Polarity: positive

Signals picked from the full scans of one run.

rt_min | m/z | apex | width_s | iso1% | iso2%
0.94 | 381.641 | 5.8e1 | 3 | - | -
0.94 | 613.159 | 5.1e1 | 3 | - | -
0.94 | 696.725 | 4.8e1 | 3 | - | -
0.94 | 541.141 | 4.4e1 | 3 | - | -
0.94 | 558.092 | 3.8e1 | 4 | - | -
0.94 | 576.112 | 3.3e1 | 3 | - | -
0.94 | 360.165 | 2.5e1 | 2 | - | -
0.95 | 1067.332 | 4.8e1 | 3 | - | -
0.95 | 673.167 | 4.4e1 | 3 | - | -
0.95 | 382.327 | 3.9e1 | 3 | - | -
0.96 | 1239.181 | 4.9e1 | 6 | - | -
0.96 | 1241.202 | 3.5e1 | 6 | - | -
0.96 | 1203.251 | 2.6e1 | 5 | - | -
0.96 | 125.026 | 2.6e1 | 2 | - | -
0.97 | 607.087 | 6.4e1 | 4 | - | -
0.97 | 805.178 | 4.2e1 | 9 | - | -
0.98 | 348.069 | 2.8e1 | 5 | - | -
1.01 | 105.115 | 2.2e1 | 5 | - | -
1.01 | 1242.213 | 1.6e1 | 4 | - | -
1.01 | 1338.176 | 1.3e1 | 3 | - | -
1.02 | 799.131 | 5.5e1 | 9 | - | -
1.02 | 912.066 | 2.4e1 | 4 | - | -
1.02 | 247.050 | 3.5e1 | 8 | - | -
1.02 | 798.148 | 3.2e1 | 5 | - | -
1.02 | 554.960 | 3.0e1 | 4 | - | -
1.02 | 897.081 | 2.7e1 | 6 | - | -
1.02 | 212.850 | 1.9e1 | 4 | - | -
1.04 | 652.948 | 1.6e1 | 3 | - | -
1.05 | 275.025 | 4.4e1 | 8 | - | -
1.05 | 860.115 | 2.8e1 | 3 | - | -
1.05 | 106.056 | 1.4e1 | 5 | - | -
1.05 | 1214.218 | 1.2e1 | 3 | - | -
1.05 | 709.214 | 1.1e1 | 4 | - | -
1.06 | 837.137 | 4.1e1 | 8 | - | -
1.06 | 499.121 | 3.9e1 | 10 | - | -
1.06 | 739.164 | 3.3e1 | 4 | - | -
1.06 | 775.133 | 3.3e1 | 4 | - | -
1.06 | 325.116 | 2.8e1 | 6 | - | -
1.06 | 477.181 | 2.7e1 | 5 | - | -
1.06 | 874.085 | 2.3e1 | 4 | - | -
